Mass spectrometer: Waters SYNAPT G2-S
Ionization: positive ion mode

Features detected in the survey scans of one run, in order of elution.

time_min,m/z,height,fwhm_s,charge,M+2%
10.33,691.495,5.5e2,10,-,-
10.33,592.365,5.0e2,21,-,-
10.35,517.349,1.7e3,14,1,-
10.35,496.420,1.6e3,11,1,-
10.35,337.274,1.1e3,46,-,-
10.35,686.539,4.3e2,5,-,-
10.35,841.664,4.2e2,15,-,-
10.36,695.440,3.2e2,7,-,-
10.38,702.431,5.1e2,14,-,-
10.38,385.273,4.4e2,11,-,-
10.38,622.317,4.2e2,11,-,-
10.40,299.258,2.0e3,4,-,-
10.40,647.469,8.4e2,13,-,-
10.40,648.442,5.3e2,6,-,-
10.40,663.444,5.0e2,12,-,-
10.40,716.948,4.0e2,16,-,-
10.42,473.324,7.5e2,12,-,-
10.42,642.515,7.1e2,14,-,-
10.42,730.564,6.3e2,7,-,-
10.42,735.521,6.3e2,10,-,-
10.42,476.326,3.7e2,7,-,-
10.43,435.367,7.6e2,14,-,-
10.43,451.155,6.3e2,55,-,-
10.43,271.205,5.9e2,6,-,-
10.43,692.461,5.6e2,39,-,-
10.43,666.347,5.4e2,14,-,-
10.43,281.100,4.8e2,32,-,-
10.43,644.334,4.7e2,8,-,-
10.46,351.251,1.2e3,10,-,-
10.46,598.488,1.0e3,10,-,-
10.46,603.442,1.0e3,11,-,-
10.46,688.360,5.3e2,30,-,-
10.46,703.505,5.2e2,22,-,-
10.46,663.455,4.9e2,12,-,-
10.46,164.102,4.8e2,9,-,-
10.46,339.181,4.6e2,6,-,-
10.46,201.047,4.4e2,12,-,-
10.48,156.991,7.0e2,52,-,-
10.48,619.422,7.0e2,11,-,-
10.48,829.673,6.4e2,14,-,-
10.48,681.995,4.6e2,14,-,-
10.48,887.739,4.0e2,6,-,-
10.49,605.544,7.9e2,22,-,-
10.49,599.499,5.8e2,22,-,-
10.49,283.263,5.3e2,4,-,-
10.49,702.927,4.9e2,12,-,-
10.49,382.254,4.5e2,61,-,-
10.51,413.323,1.5e3,10,-,-
10.51,575.395,7.6e2,11,-,-
10.53,531.384,2.0e3,5,-,-
10.53,547.360,1.9e3,5,-,-
10.53,526.430,1.8e3,5,-,-
10.53,559.417,1.5e3,13,1,-
10.53,554.461,1.0e3,11,-,-
10.53,911.741,6.1e2,18,-,-
10.53,705.986,5.4e2,16,-,-
10.53,241.203,4.5e2,7,-,-
10.53,674.337,4.3e2,26,-,-
10.55,482.404,2.5e3,5,-,-
10.55,465.378,1.7e3,5,-,-
10.55,692.616,1.4e3,7,1,-
10.55,438.378,1.4e3,4,-,-
10.55,197.996,9.4e2,49,-,-
10.55,510.437,8.9e2,13,-,-
10.55,874.738,6.7e2,8,-,-
10.56,337.235,2.4e3,6,-,-
10.56,415.281,2.2e3,6,-,-
10.56,654.601,1.3e3,5,-,-
10.56,187.126,6.5e2,63,-,-
10.56,641.859,5.9e2,11,-,-
10.56,199.997,5.1e2,17,-,-
10.56,321.130,4.9e2,42,-,-
10.56,885.778,4.8e2,16,-,-
10.56,685.887,4.7e2,43,-,-
10.56,633.921,4.4e2,9,-,-
10.58,680.414,8.2e2,29,-,-
10.58,830.674,5.7e2,10,-,-
10.58,402.357,5.3e2,66,-,-
10.58,714.474,5.2e2,28,-,-
10.58,421.234,5.0e2,9,-,-
10.58,620.410,4.6e2,16,-,-
10.61,143.981,2.2e3,106,-,-
10.61,133.975,2.2e3,87,-,-
10.61,108.517,2.0e3,80,-,-
10.61,182.962,1.4e3,88,-,-
10.61,847.698,8.3e2,19,-,-
10.61,112.967,8.2e2,41,-,-
10.61,627.533,7.1e2,90,-,-
10.61,352.190,6.0e2,7,-,-
10.61,664.439,5.3e2,30,-,-
10.62,171.978,1.0e3,106,-,-
10.62,457.271,5.8e2,19,-,-
10.62,803.653,5.4e2,7,-,-
10.62,273.167,5.1e2,40,-,-
10.64,170.096,2.1e3,224,-,-
10.64,515.391,1.7e3,14,1,-
10.64,141.959,1.5e3,81,-,-
10.64,102.955,9.9e2,105,-,-
10.64,166.993,9.2e2,95,-,-
10.64,132.946,7.0e2,41,-,-
10.64,901.742,5.9e2,20,-,-
10.64,210.134,5.6e2,9,-,-
10.64,607.563,5.2e2,12,-,-
10.64,927.761,5.0e2,6,-,-
10.64,611.840,4.8e2,4,-,-
10.66,120.965,1.0e3,90,-,-
10.66,215.889,6.5e2,63,-,-
10.66,140.976,6.0e2,28,-,-
10.66,337.105,6.0e2,32,-,-
10.66,628.901,5.6e2,30,-,-
10.66,344.300,5.4e2,4,-,-
10.66,381.204,5.1e2,8,-,-
10.66,111.020,5.0e2,20,-,-
10.66,816.654,4.9e2,21,-,-
10.66,633.864,4.8e2,24,-,-
10.66,137.072,4.7e2,15,-,-
10.67,126.967,2.3e3,115,-,-
10.67,692.461,7.7e2,29,-,-
10.67,148.962,7.5e2,50,-,-
10.67,281.100,5.8e2,16,-,-
10.67,114.958,4.9e2,18,-,-
10.69,154.990,1.8e3,54,-,-
10.69,138.980,1.1e3,79,-,-
10.69,111.968,7.7e2,50,-,-
10.69,118.086,7.5e2,56,-,-
10.69,177.093,6.0e2,16,-,-
10.69,337.182,4.9e2,11,-,-
10.71,694.633,2.4e3,6,1,-
10.71,137.964,1.2e3,80,-,-
10.71,713.972,8.4e2,49,-,-
10.71,855.687,8.4e2,28,-,-
10.71,272.162,4.8e2,12,-,-
10.71,581.897,4.8e2,8,-,-
10.71,155.154,4.4e2,9,-,-
10.73,313.273,2.2e3,6,-,-
10.73,184.001,1.9e3,78,-,-
10.73,357.204,1.2e3,5,-,-
10.73,185.997,8.7e2,59,-,-
10.73,606.386,8.3e2,36,-,-
10.73,169.984,7.9e2,78,-,-
10.73,797.740,6.7e2,36,-,-
10.73,349.183,6.0e2,43,-,-
10.73,801.641,5.9e2,28,-,-
10.73,354.193,5.2e2,7,-,-
10.75,579.533,1.8e3,14,-,-
10.75,471.365,1.7e3,16,-,-
10.75,341.245,1.6e3,7,-,-
10.75,249.156,9.2e2,92,-,-
10.75,135.970,8.2e2,52,-,-
10.75,194.118,6.5e2,50,-,-
10.75,191.104,5.9e2,23,-,-
10.75,244.132,5.6e2,20,-,-
10.75,189.076,5.2e2,9,-,-
10.75,787.621,5.1e2,6,-,-
10.77,119.957,1.0e3,104,-,-
10.77,842.670,6.9e2,42,-,-
10.77,684.471,5.8e2,33,-,-
10.77,189.098,5.6e2,15,-,-
10.77,148.074,4.7e2,6,-,-
10.77,253.119,4.6e2,12,-,-
10.79,143.959,8.5e2,103,-,-
10.79,123.965,7.1e2,56,-,-
10.79,617.931,6.8e2,64,-,-
10.79,584.371,4.9e2,11,-,-
10.79,525.478,4.8e2,14,-,-
10.80,131.974,1.9e3,57,-,-
10.80,580.536,8.4e2,109,-,-
10.80,125.970,8.0e2,50,-,-
10.80,867.685,5.6e2,16,-,-
10.80,856.686,5.1e2,16,-,-
10.80,231.099,4.6e2,13,-,-
10.82,887.734,7.6e2,31,-,-
10.82,803.648,6.6e2,15,-,-
10.82,152.093,6.6e2,7,-,-
10.82,825.694,5.4e2,12,-,-
10.84,150.112,1.7e3,217,-,-
10.84,191.110,7.8e2,26,-,-
10.84,166.116,6.2e2,24,-,-
10.84,618.432,5.5e2,8,-,-
10.84,666.347,5.4e2,14,-,-
10.84,592.363,5.4e2,14,-,-
10.84,132.055,5.3e2,14,-,-
10.84,738.463,4.5e2,13,-,-
10.86,321.130,6.2e2,30,-,-
10.86,239.102,5.4e2,20,-,-
10.86,375.214,5.2e2,12,-,-
10.87,207.017,9.6e2,46,-,-
10.87,662.458,6.6e2,71,-,-
10.87,124.051,5.6e2,25,-,-
10.90,501.375,1.4e3,7,-,-
10.90,128.961,1.2e3,100,-,-
10.90,205.109,8.2e2,121,-,-
10.90,145.981,8.0e2,57,-,-
10.90,716.447,7.2e2,46,-,-
10.90,273.167,6.0e2,17,-,-
10.92,369.297,2.5e3,6,1,-
10.92,457.349,2.3e3,6,-,-
10.92,385.271,1.3e3,16,-,-
10.92,429.297,1.2e3,11,-,-
10.92,109.515,8.8e2,47,-,-
